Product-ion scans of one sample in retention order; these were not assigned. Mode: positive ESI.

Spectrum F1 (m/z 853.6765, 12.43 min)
	850.6811|1.00
	794.5981|0.95
	853.6696|0.83
	851.6712|0.65
	184.0731|0.46
	549.4791|0.43
	551.5026|0.38
	494.5546|0.32
	795.6124|0.30
	283.0185|0.26
	365.1266|0.25
	381.2348|0.24
	343.2733|0.24
	309.2392|0.23
	670.6117|0.23
	132.1008|0.22
	350.1504|0.22
	164.0083|0.22

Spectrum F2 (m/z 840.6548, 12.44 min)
	297.0970|1.00
	279.0848|0.71
	184.0741|0.61
	837.6628|0.30
	836.6539|0.24
	780.5986|0.24
	409.2208|0.17
	185.0752|0.16
	298.1022|0.15
	778.6301|0.15
	824.6889|0.14
	391.2167|0.14
	233.0809|0.14
	782.6092|0.14
	292.2984|0.13
	296.7456|0.12
	522.6120|0.12
	840.6625|0.12

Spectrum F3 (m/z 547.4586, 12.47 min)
	508.5456|1.00
	101.0688|0.60
	509.5457|0.19
	124.0843|0.17
	545.3832|0.15
	219.1817|0.14
	432.6951|0.14
	336.3256|0.12
	312.3193|0.11
	178.1157|0.11
	83.0580|0.11
	364.1963|0.10
	298.3119|0.10
	271.1532|0.10
	413.3496|0.10
	270.3127|0.10
	326.3032|0.10
	544.5743|0.10

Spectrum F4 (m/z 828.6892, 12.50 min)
	184.0718|1.00
	648.6248|0.14
	630.6122|0.11
	264.2669|0.10
	522.5964|0.10
	185.0759|0.10
	618.6213|0.09
	508.5443|0.08
	265.2665|0.08
	687.6312|0.08
	181.1314|0.08
	90.9758|0.07
	494.5660|0.07
	810.6896|0.07
	766.5696|0.07
	480.5063|0.05
	502.4832|0.05
	631.6153|0.05

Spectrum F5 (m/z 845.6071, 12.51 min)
	845.6072|1.00
	184.0734|0.68
	843.8456|0.40
	666.6330|0.38
	279.0890|0.32
	297.0958|0.25
	264.2650|0.23
	480.5135|0.23
	298.0987|0.22
	522.5947|0.22
	667.6284|0.21
	494.5629|0.19
	509.5486|0.19
	663.6732|0.18
	523.5925|0.18
	684.6478|0.18
	685.6542|0.17
	309.2768|0.17

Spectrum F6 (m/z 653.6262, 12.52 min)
	264.2665|1.00
	252.2675|0.33
	265.2705|0.31
	283.2857|0.18
	282.2774|0.17
	616.5951|0.14
	254.2697|0.12
	268.2982|0.11
	617.5988|0.11
	651.5644|0.10
	250.2510|0.09
	431.2027|0.09
	204.0711|0.08
	266.2767|0.08
	333.2660|0.08
	127.0456|0.08
	466.5349|0.08
	495.5553|0.08

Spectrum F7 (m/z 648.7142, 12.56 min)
	264.3029|1.00
	265.3044|0.35
	282.3169|0.30
	646.7142|0.19
	630.7007|0.16
	252.3036|0.16
	310.3494|0.08
	266.3024|0.08
	632.7120|0.07
	81.0826|0.07
	263.2960|0.07
	151.1047|0.06
	391.4296|0.06
	195.2007|0.05
	377.3598|0.05
	185.1512|0.05
	263.1057|0.05
	616.6740|0.05

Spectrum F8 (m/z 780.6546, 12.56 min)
	184.0969|1.00
	480.5816|0.44
	780.6508|0.44
	146.9986|0.43
	721.5686|0.38
	723.5897|0.26
	301.1789|0.25
	599.5756|0.24
	481.5771|0.22
	597.5601|0.20
	508.6131|0.17
	578.6215|0.17
	509.6027|0.15
	601.5945|0.15
	778.9182|0.13
	549.4368|0.12
	340.2064|0.12
	257.1038|0.12

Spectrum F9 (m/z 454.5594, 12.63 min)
	452.5481|1.00
	254.3185|0.94
	226.2841|0.81
	258.3208|0.70
	124.1004|0.64
	181.2207|0.64
	230.2774|0.53
	130.1724|0.52
	256.2987|0.52
	452.4520|0.52
	276.2720|0.52
	437.4985|0.51
	240.3013|0.49
	149.1540|0.47
	179.1281|0.47
	232.2813|0.47
	247.2272|0.43
	282.3539|0.43

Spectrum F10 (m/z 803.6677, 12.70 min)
	184.0736|1.00
	522.5974|0.26
	508.5467|0.17
	523.6067|0.15
	185.0806|0.13
	124.9998|0.12
	494.5659|0.11
	146.9810|0.10
	803.6690|0.10
	623.4957|0.09
	749.5205|0.09
	480.5139|0.08
	140.0969|0.07
	689.6440|0.07
	98.9818|0.07
	186.0915|0.07
	690.6381|0.07
	482.5256|0.07

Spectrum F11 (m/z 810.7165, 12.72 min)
	184.0995|1.00
	808.6898|0.42
	625.6063|0.38
	264.3032|0.37
	616.6869|0.35
	627.6205|0.27
	632.7206|0.24
	605.6390|0.23
	689.7445|0.22
	509.6105|0.21
	603.6266|0.21
	751.6237|0.21
	753.6465|0.20
	748.5985|0.20
	591.5834|0.18
	626.5980|0.18
	147.0008|0.18
	808.7697|0.18

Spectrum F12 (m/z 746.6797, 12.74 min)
	184.1007|1.00
	603.6240|0.37
	605.6360|0.34
	606.6463|0.22
	604.6245|0.22
	509.6169|0.15
	607.6449|0.12
	522.6802|0.12
	99.1265|0.12
	744.7142|0.10
	523.6760|0.10
	341.3639|0.09
	121.1212|0.08
	237.2121|0.08
	286.3545|0.08
	743.7783|0.08
	166.1226|0.08
	218.1413|0.08

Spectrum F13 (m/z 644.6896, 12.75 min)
	264.3073|1.00
	282.3208|0.42
	644.6891|0.38
	265.3130|0.35
	641.6107|0.31
	642.7099|0.27
	252.3085|0.19
	642.6098|0.18
	628.6937|0.17
	262.2906|0.16
	550.6336|0.16
	630.7055|0.15
	263.2932|0.15
	166.1312|0.15
	211.2322|0.15
	124.0974|0.14
	566.4240|0.14
	627.7221|0.14

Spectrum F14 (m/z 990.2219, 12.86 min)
	480.5888|1.00
	522.6761|0.50
	630.7117|0.21
	851.8278|0.20
	151.1037|0.19
	854.8012|0.17
	509.5138|0.16
	523.6847|0.16
	86.1083|0.15
	484.4316|0.15
	556.4632|0.15
	435.3904|0.14
	340.7581|0.13
	397.3182|0.13
	662.5574|0.13
	758.6666|0.13
	364.6646|0.13
	250.1170|0.13

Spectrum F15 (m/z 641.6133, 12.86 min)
	130.1731|1.00
	339.3357|0.96
	409.3112|0.81
	564.6152|0.74
	369.4178|0.72
	124.1055|0.70
	132.1225|0.70
	603.6550|0.69
	242.2568|0.66
	144.1309|0.65
	135.1370|0.64
	246.1837|0.62
	306.2300|0.62
	405.4752|0.61
	175.1796|0.60
	353.2038|0.60
	584.3796|0.58
	135.1147|0.57

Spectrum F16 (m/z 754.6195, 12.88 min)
	253.0704|1.00
	184.0723|0.83
	254.0738|0.25
	209.0821|0.23
	181.0486|0.22
	247.1632|0.17
	271.0811|0.12
	235.0605|0.11
	251.1946|0.11
	207.0612|0.10
	752.7913|0.08
	384.2062|0.08
	272.0894|0.07
	124.0905|0.07
	496.3475|0.06
	117.0902|0.06
	162.0624|0.06
	163.0742|0.06

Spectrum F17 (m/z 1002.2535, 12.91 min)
	509.6194|1.00
	184.1007|0.64
	523.6822|0.62
	135.1592|0.44
	367.1529|0.43
	457.1314|0.43
	54.0284|0.42
	494.5448|0.41
	494.7437|0.40
	464.2958|0.38
	175.1652|0.38
	244.1929|0.36
	605.6193|0.36
	375.1536|0.36
	491.5735|0.36
	307.1505|0.35
	536.7073|0.35
	492.5436|0.35

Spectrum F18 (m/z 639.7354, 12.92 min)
	337.3259|1.00
	264.3127|0.85
	508.7388|0.77
	124.1068|0.74
	583.6598|0.70
	265.2821|0.69
	337.3953|0.69
	341.3506|0.69
	307.3352|0.68
	374.0493|0.67
	263.2913|0.66
	334.2985|0.66
	362.2933|0.66
	367.3320|0.66
	433.2828|0.66
	636.7578|0.66
	236.2742|0.65
	81.0788|0.64

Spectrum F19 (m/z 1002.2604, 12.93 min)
	522.6822|1.00
	492.5901|0.82
	495.5948|0.75
	868.8405|0.73
	493.3493|0.71
	494.7556|0.70
	124.1030|0.68
	239.7718|0.68
	184.0994|0.63
	497.6500|0.63
	883.9129|0.62
	589.5609|0.61
	125.1072|0.59
	759.6729|0.58
	507.6567|0.57
	419.9892|0.56
	489.5534|0.55
	760.6979|0.55

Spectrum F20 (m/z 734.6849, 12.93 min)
	184.1012|1.00
	253.1055|0.17
	734.6929|0.15
	523.6721|0.11
	185.1029|0.11
	235.2894|0.10
	225.2198|0.09
	230.1712|0.08
	591.6238|0.08
	181.0799|0.07
	89.0701|0.07
	495.0906|0.07
	592.6881|0.07
	225.2520|0.06
	634.6729|0.06
	163.1017|0.06
	246.9855|0.06
	497.8236|0.06

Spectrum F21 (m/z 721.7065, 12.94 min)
	184.1021|1.00
	719.9222|0.15
	577.6104|0.14
	718.9235|0.14
	185.1040|0.14
	522.6808|0.10
	379.3216|0.09
	214.1510|0.08
	338.3726|0.08
	211.1967|0.07
	258.3195|0.07
	265.2931|0.07
	606.6678|0.07
	308.3447|0.06
	183.8109|0.06
	213.2327|0.06
	115.0907|0.06
	213.1462|0.06

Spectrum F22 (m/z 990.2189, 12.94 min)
	522.6728|1.00
	481.5873|0.38
	648.7393|0.36
	987.0554|0.36
	851.8262|0.35
	810.8058|0.33
	987.8811|0.33
	523.6832|0.29
	127.0929|0.27
	630.7444|0.26
	986.9775|0.26
	163.0840|0.26
	632.7439|0.26
	125.0883|0.25
	501.0358|0.25
	759.6904|0.25
	178.1599|0.24
	258.3152|0.24

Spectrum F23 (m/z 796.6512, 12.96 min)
	184.0730|1.00
	508.5454|0.88
	509.5493|0.71
	264.2699|0.34
	522.5930|0.29
	289.2137|0.27
	132.1039|0.23
	194.9980|0.23
	120.9094|0.21
	654.5408|0.21
	510.5490|0.21
	697.6298|0.20
	509.5900|0.20
	794.5312|0.20
	698.6066|0.19
	351.1797|0.19
	614.5639|0.19
	792.6888|0.18

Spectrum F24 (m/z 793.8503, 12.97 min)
	508.5491|1.00
	184.0746|0.39
	509.5507|0.23
	790.5396|0.19
	747.4991|0.19
	120.9662|0.19
	495.5653|0.18
	510.5558|0.16
	164.0089|0.14
	123.1249|0.13
	649.5142|0.13
	173.0961|0.13
	167.1458|0.12
	173.1614|0.12
	522.6006|0.12
	91.0523|0.12
	791.5380|0.12
	370.3433|0.11

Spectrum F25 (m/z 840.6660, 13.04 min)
	184.0729|1.00
	840.6648|0.37
	837.6642|0.32
	656.5951|0.28
	165.1136|0.27
	778.6337|0.25
	409.2118|0.24
	523.6013|0.23
	657.5913|0.22
	838.6608|0.20
	280.1008|0.19
	643.5497|0.19
	101.0672|0.18
	139.1452|0.17
	522.5936|0.17
	633.6263|0.17
	782.5617|0.17
	782.5817|0.17

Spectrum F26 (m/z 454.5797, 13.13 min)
	230.2887|1.00
	97.1172|0.67
	420.4680|0.66
	427.2582|0.59
	131.1122|0.57
	258.3224|0.57
	411.3419|0.56
	318.2150|0.55
	436.8449|0.55
	101.0860|0.51
	205.1981|0.51
	393.1613|0.50
	201.1431|0.50
	280.1909|0.49
	417.3919|0.46
	336.2606|0.45
	261.1260|0.44
	353.2079|0.43

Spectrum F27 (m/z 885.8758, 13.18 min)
	283.1232|1.00
	605.7739|0.56
	607.7769|0.22
	606.7797|0.20
	885.8673|0.19
	284.1308|0.19
	325.2126|0.18
	307.1958|0.15
	604.7703|0.14
	279.1901|0.13
	882.8503|0.13
	603.7688|0.12
	494.7426|0.12
	882.0226|0.12
	628.7817|0.12
	287.1024|0.11
	601.7477|0.11
	884.0426|0.11

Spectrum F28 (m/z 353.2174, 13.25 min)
	230.1405|1.00
	148.0854|0.98
	124.0832|0.72
	231.1440|0.36
	213.1230|0.32
	231.1194|0.30
	172.0853|0.30
	125.0038|0.20
	173.0790|0.19
	220.1654|0.18
	112.0725|0.18
	108.0601|0.17
	232.1460|0.17
	114.0786|0.16
	107.0582|0.16
	351.3185|0.15
	104.0438|0.15
	165.8697|0.15

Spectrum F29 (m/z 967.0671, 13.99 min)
	922.0108|1.00
	923.0135|0.29
	538.7964|0.14
	829.6295|0.13
	629.3286|0.13
	791.2469|0.13
	663.0709|0.11
	927.1672|0.10
	921.9297|0.10
	923.1481|0.10
	352.7516|0.09
	752.1917|0.09
	295.0389|0.09
	811.9240|0.09
	866.5143|0.09
	816.7286|0.08
	857.5497|0.08
	924.0182|0.08

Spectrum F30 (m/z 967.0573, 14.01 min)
	922.0037|1.00
	923.0049|0.33
	880.0295|0.15
	924.0194|0.15
	816.1083|0.13
	922.0992|0.12
	643.1872|0.12
	763.9139|0.11
	806.9064|0.11
	650.1682|0.11
	922.7884|0.11
	424.0724|0.10
	571.3278|0.10
	501.0149|0.10
	255.1998|0.09
	620.9834|0.09
	811.5263|0.09
	734.0918|0.09

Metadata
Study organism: Pseudomonas aeruginosa group
Mass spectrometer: maXis
Setting: pH 7.5
Material: sputum culture in artificial CF medium
Project: WinCF pH Experiments
